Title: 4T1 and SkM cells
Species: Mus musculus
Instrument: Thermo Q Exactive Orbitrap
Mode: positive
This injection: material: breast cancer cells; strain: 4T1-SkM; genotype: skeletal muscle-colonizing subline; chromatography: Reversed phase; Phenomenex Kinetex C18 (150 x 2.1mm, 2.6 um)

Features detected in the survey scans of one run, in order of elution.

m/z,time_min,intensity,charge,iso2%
144.037,0.59,3.8e4,-,-
287.888,0.60,4.3e5,-,-
224.011,0.60,4.1e5,-,-
217.989,0.60,3.4e5,-,-
112.967,0.60,2.9e5,-,-
153.993,0.60,2.8e5,-,-
164.030,0.60,2.7e5,-,-
90.008,0.60,2.4e5,-,-
156.593,0.60,2.2e5,-,-
140.962,0.60,2.0e5,-,-
146.019,0.60,2.0e5,-,-
296.965,0.60,2.0e5,-,-
140.996,0.60,1.8e5,-,-
255.938,0.60,1.7e5,-,-
117.576,0.60,1.7e5,-,-
102.571,0.60,1.4e5,-,-
109.579,0.60,1.3e5,-,-
158.972,0.60,1.3e5,-,-
239.984,0.60,1.3e5,-,-
178.009,0.60,1.3e5,-,-
223.012,0.60,1.2e5,-,-
132.975,0.60,1.2e5,-,-
261.961,0.60,1.2e5,-,-
108.517,0.60,1.1e5,-,-
100.932,0.60,1.0e5,-,-
234.145,0.60,9.1e4,-,-
132.531,0.60,8.3e4,-,-
113.007,0.60,7.7e4,-,-
173.985,0.60,7.4e4,-,-
84.038,0.60,7.3e4,-,-
277.933,0.60,7.2e4,-,-
188.979,0.60,7.0e4,-,-
187.964,0.60,6.9e4,-,-
114.961,0.60,6.6e4,-,-
326.920,0.60,5.9e4,-,-
125.972,0.60,5.8e4,-,-
196.993,0.60,4.3e4,-,-
89.107,0.60,1.4e5,-,-
129.139,0.60,1.0e5,-,-
204.134,0.60,6.4e4,-,-
204.957,0.61,3.5e5,-,-
170.962,0.61,3.2e5,-,-
193.974,0.61,1.8e5,-,-
72.081,0.61,1.6e5,-,-
196.961,0.61,1.4e5,-,-
644.831,0.61,4.3e5,-,-
356.909,0.61,3.6e5,-,-
270.977,0.61,3.5e5,-,-
340.932,0.61,3.1e5,-,-
780.806,0.61,3.0e5,-,-
140.068,0.61,3.0e5,-,-
424.896,0.61,2.8e5,-,-
334.931,0.61,2.8e5,-,-
741.834,0.61,2.8e5,-,-
492.883,0.61,2.4e5,-,-
848.793,0.61,2.1e5,-,-
408.919,0.61,2.0e5,-,-
476.906,0.61,1.9e5,-,-
306.937,0.61,1.8e5,-,-
628.858,0.61,1.8e5,-,-
266.944,0.61,1.6e5,-,-
470.906,0.61,1.2e5,-,-
200.952,0.61,1.2e5,-,-
771.352,0.62,4.1e5,-,-
712.818,0.62,3.6e5,-,-
805.345,0.62,3.1e5,-,-
567.389,0.62,3.0e5,-,-
173.078,0.62,2.3e5,-,-
941.320,0.62,2.2e5,-,-
301.141,0.62,1.8e5,-,-
156.077,0.62,1.6e5,-,-
139.048,0.62,1.6e5,-,-
132.987,0.62,1.3e5,-,-
472.901,0.62,1.2e5,-,-
191.077,0.62,1.2e5,-,-
574.875,0.62,2.9e5,-,-
854.812,0.62,2.8e5,-,-
948.806,0.62,2.8e5,-,-
193.131,0.62,1.5e5,-,-
169.095,0.62,1.3e5,-,-
272.129,0.62,9.1e4,-,-
201.088,0.62,8.1e4,-,-
554.855,0.63,3.9e5,-,-
160.968,0.63,2.1e5,-,-
82.026,0.63,1.8e5,-,-
122.924,0.63,1.6e5,-,-
65.019,0.63,1.6e5,-,-
258.899,0.63,1.3e5,-,-
167.068,0.63,9.2e4,-,-
108.949,0.63,8.7e4,-,-
129.052,0.63,6.4e4,-,-
204.922,0.64,3.6e5,-,-
197.101,0.64,2.7e5,-,-
166.934,0.64,1.4e5,-,-
195.099,0.64,1.2e5,-,-
181.083,0.64,1.1e5,-,-
360.860,0.64,4.2e5,-,-
494.817,0.64,3.4e5,-,-
364.828,0.64,9.0e4,-,-
350.831,0.65,4.0e5,-,-
228.037,0.65,3.0e5,-,-
246.867,0.65,2.9e5,-,-
304.826,0.65,2.7e5,-,-
270.891,0.65,2.1e5,-,-
78.031,0.65,1.3e5,-,-
79.990,0.65,8.1e4,-,-
340.782,0.65,3.2e5,-,-
112.896,0.65,2.6e5,-,-
454.748,0.65,2.0e5,-,-
522.710,0.65,1.9e5,-,-
123.971,0.65,1.9e5,-,-
191.040,0.65,1.8e5,-,-
594.692,0.65,1.1e5,-,-
238.045,0.65,9.0e4,-,-
540.701,0.65,8.3e4,-,-
400.758,0.66,4.3e5,-,-
332.750,0.66,4.2e5,-,-
214.836,0.66,4.1e5,-,-
212.839,0.66,3.9e5,-,-
438.729,0.66,3.9e5,-,-
512.681,0.66,3.5e5,-,-
143.988,0.66,3.3e5,-,-
632.593,0.66,3.1e5,-,-
154.880,0.66,2.9e5,-,-
298.818,0.66,2.8e5,-,-
356.776,0.66,2.6e5,-,-
156.877,0.66,2.4e5,-,-
169.058,0.66,2.3e5,-,-
414.735,0.66,2.0e5,-,-
576.631,0.66,2.0e5,-,-
148.004,0.66,1.9e5,-,-
554.647,0.66,1.9e5,-,-
240.859,0.66,1.9e5,-,-
264.013,0.66,1.7e5,-,-
412.738,0.66,1.6e5,-,-
338.050,0.66,1.4e5,-,-
285.995,0.66,1.4e5,-,-
179.933,0.66,1.3e5,-,-
416.732,0.66,1.1e5,-,-
181.930,0.66,1.0e5,-,-
328.756,0.66,3.9e5,-,-
572.637,0.66,3.8e5,-,-
378.776,0.66,3.8e5,-,-
574.634,0.66,3.7e5,-,-
446.670,0.66,3.5e5,-,-
320.818,0.66,3.3e5,-,-
354.779,0.66,2.9e5,-,-
386.714,0.66,2.8e5,-,-
516.723,0.66,2.7e5,-,-
472.693,0.66,2.6e5,-,-
518.672,0.66,2.4e5,-,-
120.065,0.66,2.1e5,-,-
334.794,0.66,2.1e5,-,-
460.713,0.66,2.1e5,-,-
262.859,0.66,2.1e5,-,-
169.986,0.66,2.1e5,-,-
530.652,0.66,2.0e5,-,-
474.691,0.66,1.9e5,-,-
271.964,0.66,1.5e5,-,-
532.649,0.66,1.5e5,-,-
634.637,0.66,1.3e5,-,-
394.750,0.66,1.0e5,-,-
120.102,0.66,1.0e5,-,-
636.634,0.66,9.4e4,-,-
164.029,0.66,9.3e4,-,-
84.057,0.66,7.8e4,-,-
592.652,0.66,6.0e4,-,-
438.779,0.67,4.1e5,-,-
518.720,0.67,3.3e5,-,-
202.904,0.67,3.2e5,-,-
496.737,0.67,2.9e5,-,-
576.678,0.67,2.6e5,-,-
460.761,0.67,2.3e5,-,-
494.741,0.67,2.2e5,-,-
458.764,0.67,2.2e5,-,-
578.675,0.67,1.6e5,-,-
520.716,0.67,1.5e5,-,-
214.006,0.67,1.5e5,-,-
574.681,0.67,1.4e5,-,-
498.734,0.67,1.4e5,-,-
440.776,0.67,1.4e5,-,-
182.902,0.67,1.3e5,-,-
394.798,0.67,8.9e4,-,-
482.743,0.67,8.6e4,-,-
178.009,0.67,8.5e4,-,-
462.758,0.67,7.6e4,-,-
534.694,0.67,7.2e4,-,-
452.756,0.67,6.9e4,-,-
306.870,0.67,6.6e4,-,-
532.697,0.67,6.1e4,-,-
288.859,0.67,5.7e4,-,-
124.039,0.67,4.6e4,-,-
192.024,0.67,3.9e5,-,-
344.844,0.67,3.7e5,-,-
380.820,0.67,3.3e5,-,-
402.803,0.67,2.9e5,-,-
462.805,0.67,2.5e5,-,-
336.839,0.67,2.3e5,-,-
358.821,0.67,1.9e5,-,-
578.723,0.67,1.8e5,-,-
556.741,0.67,1.7e5,-,-
580.720,0.67,1.6e5,-,-
520.764,0.67,1.5e5,-,-
311.983,0.67,1.3e5,-,-
558.738,0.67,1.3e5,-,-
640.723,0.67,1.3e5,-,-
638.679,0.67,1.2e5,-,-
300.862,0.67,1.2e5,-,-
522.761,0.67,1.0e5,-,-
333.964,0.67,9.5e4,-,-
636.682,0.67,9.4e4,-,-
416.779,0.67,8.2e4,-,-
662.705,0.67,6.5e4,-,-
696.637,0.67,6.1e4,-,-
418.776,0.67,5.5e4,-,-
289.944,0.67,5.2e4,-,-
582.716,0.67,4.8e4,-,-
560.735,0.67,4.2e4,-,-
453.923,0.67,3.4e4,-,-
440.824,0.68,3.5e5,-,-
498.782,0.68,2.5e5,-,-
500.779,0.68,2.0e5,-,-
144.952,0.68,1.6e5,-,-
323.011,0.68,1.4e5,-,-
147.117,0.68,1.4e5,-,-
582.765,0.68,1.0e5,-,-
290.001,0.68,9.7e4,-,-
702.723,0.68,8.9e4,-,-
642.720,0.68,8.5e4,-,-
618.742,0.68,8.4e4,-,-
464.802,0.68,6.6e4,-,-
304.032,0.68,6.0e4,-,-
126.022,0.69,2.2e5,-,-
560.783,0.69,2.1e5,-,-
170.042,0.69,2.1e5,-,-
398.840,0.69,2.1e5,-,-
524.806,0.69,1.1e5,-,-
442.820,0.69,1.1e5,-,-
644.765,0.69,7.9e4,-,-
129.066,0.69,7.8e4,-,-
325.027,0.69,7.5e4,-,-
326.014,0.69,7.2e4,-,-
764.724,0.69,6.9e4,-,-
562.780,0.69,6.5e4,-,-
164.092,0.69,6.4e4,-,-
113.000,0.69,5.8e4,-,-
154.059,0.69,5.0e4,-,-
786.705,0.69,5.0e4,-,-
122.027,0.69,4.3e4,-,-
217.104,0.69,3.6e4,-,-
266.877,0.69,3.4e4,-,-
622.783,0.69,2.3e5,-,-
436.878,0.69,2.1e5,-,-
244.896,0.69,1.6e5,-,-
578.819,0.69,1.4e5,-,-
253.008,0.69,1.2e5,-,-
114.066,0.69,1.1e5,-,-
112.062,0.69,1.1e5,-,-
742.742,0.69,9.1e4,-,-
194.120,0.69,8.9e4,-,-
264.911,0.69,8.7e4,-,-
420.821,0.69,8.5e4,-,-
720.760,0.69,7.2e4,-,-
183.086,0.69,6.7e4,-,-
283.019,0.69,6.6e4,-,-
160.920,0.69,6.6e4,-,-
376.858,0.69,6.5e4,-,-
680.741,0.69,6.4e4,-,-
456.798,0.69,6.1e4,-,-
384.149,0.69,6.1e4,-,-
698.778,0.69,6.0e4,-,-
638.756,0.69,5.8e4,-,-
133.074,0.69,5.7e4,-,-
102.066,0.69,5.2e4,-,-
384.869,0.69,5.0e4,-,-
724.706,0.69,4.7e4,-,-
426.828,0.69,4.0e4,-,-
242.929,0.69,3.8e4,-,-
177.087,0.69,3.6e4,-,-
218.113,0.69,3.1e4,-,-
840.718,0.69,3.1e4,-,-
354.077,0.69,3.0e4,-,-
274.091,0.69,2.7e4,-,-
172.094,0.70,3.4e5,-,-
458.860,0.70,3.3e5,-,-
600.801,0.70,2.7e5,-,-
256.898,0.70,1.2e5,-,-
218.943,0.70,1.2e5,-,-
310.113,0.70,1.2e5,-,-
556.837,0.70,1.0e5,-,-
346.041,0.70,8.4e4,-,-
518.799,0.70,7.6e4,-,-
496.817,0.70,7.0e4,-,-
546.202,0.70,6.7e4,-,-
534.855,0.70,6.5e4,-,-
274.187,0.70,6.1e4,-,-
568.184,0.70,6.0e4,-,-
223.034,0.70,5.3e4,-,-
137.597,0.70,5.1e4,-,-
676.796,0.70,5.1e4,-,-
77.043,0.70,4.7e4,-,-
157.122,0.70,3.5e4,-,-
414.896,0.70,3.4e4,-,-
252.174,0.70,3.4e4,-,-
654.813,0.70,3.0e4,-,-
235.169,0.70,2.4e4,-,-
127.039,0.70,2.4e5,-,-
145.050,0.70,2.3e5,-,-
146.118,0.70,2.2e5,-,-
324.059,0.70,1.4e5,-,-
73.065,0.70,1.4e5,-,-
332.095,0.70,1.1e5,-,-
201.052,0.70,7.3e4,-,-
204.087,0.70,6.2e4,-,-
161.092,0.70,5.7e4,-,-
406.131,0.70,5.6e4,-,-
209.120,0.70,5.5e4,-,-
162.076,0.70,5.1e4,-,-
244.079,0.70,5.1e4,-,-
138.055,0.70,4.8e4,-,-
244.092,0.70,4.8e4,-,-
123.044,0.70,4.4e4,-,-
191.103,0.70,4.1e4,-,-
122.060,0.70,3.6e4,-,-
110.060,0.70,3.0e4,-,-
112.050,0.70,2.9e4,-,-
292.102,0.70,2.8e4,-,-
174.112,0.70,2.8e4,-,-
123.117,0.70,2.7e4,-,-
171.138,0.70,2.7e4,-,-
211.169,0.70,2.5e4,-,-
372.967,0.70,2.1e4,-,-
187.126,0.71,5.1e4,-,-
81.070,0.71,4.3e4,-,-
83.085,0.71,4.2e4,-,-
181.122,0.71,3.0e4,-,-
192.123,0.71,3.6e4,-,-
120.077,0.71,3.2e4,-,-
112.076,0.71,2.2e4,-,-
210.128,0.72,2.7e5,-,-
124.039,0.72,6.4e4,-,-
144.102,0.72,5.8e4,-,-
376.848,0.72,5.5e4,-,-
143.034,0.72,4.8e4,-,-
354.866,0.72,4.2e4,-,-
228.232,0.72,3.2e4,-,-
115.050,0.72,2.9e4,-,-
136.022,0.72,2.5e4,-,-
137.096,0.72,2.4e4,-,-
392.821,0.72,2.3e4,-,-
99.055,0.73,1.2e5,-,-
86.060,0.73,1.1e5,-,-
159.063,0.73,8.7e4,-,-
152.057,0.73,8.6e4,-,-
208.118,0.73,5.4e4,-,-
137.081,0.73,5.0e4,-,-
135.080,0.73,3.7e4,-,-
129.091,0.73,3.7e4,-,-
116.107,0.73,3.1e4,-,-
293.945,0.73,2.1e4,-,-
173.092,0.74,5.9e4,-,-
88.039,0.74,1.2e5,-,-
231.874,0.74,7.3e4,-,-
268.820,0.74,7.1e4,-,-
192.845,0.74,6.4e4,-,-
233.871,0.74,6.4e4,-,-
262.877,0.74,5.8e4,-,-
313.888,0.74,5.6e4,-,-
270.933,0.74,5.1e4,-,-
316.961,0.74,5.0e4,-,-
324.877,0.74,4.7e4,-,-
293.874,0.74,4.5e4,-,-
230.964,0.74,4.1e4,-,-
330.821,0.74,3.9e4,-,-
191.927,0.74,3.9e4,-,-
291.830,0.74,3.8e4,-,-
280.162,0.74,3.5e4,-,-
208.859,0.74,3.4e4,-,-
308.762,0.74,3.2e4,-,-
336.830,0.74,3.1e4,-,-
310.807,0.74,3.0e4,-,-
252.800,0.74,2.9e4,-,-
295.872,0.74,2.9e4,-,-
206.820,0.74,2.8e4,-,-
352.803,0.74,2.7e4,-,-
290.802,0.74,2.5e4,-,-
235.868,0.74,2.5e4,-,-
257.898,0.74,2.4e4,-,-
130.123,0.74,2.1e4,-,-
106.050,0.74,2.0e4,-,-
271.226,0.74,1.9e4,-,-
75.055,0.75,3.4e5,-,-
235.916,0.75,1.9e5,-,-
275.934,0.75,1.4e5,-,-
173.916,0.75,1.3e5,-,-
297.916,0.75,1.3e5,-,-
229.906,0.75,1.2e5,-,-
245.945,0.75,1.1e5,-,-
251.888,0.75,1.1e5,-,-
252.848,0.75,7.7e4,-,-
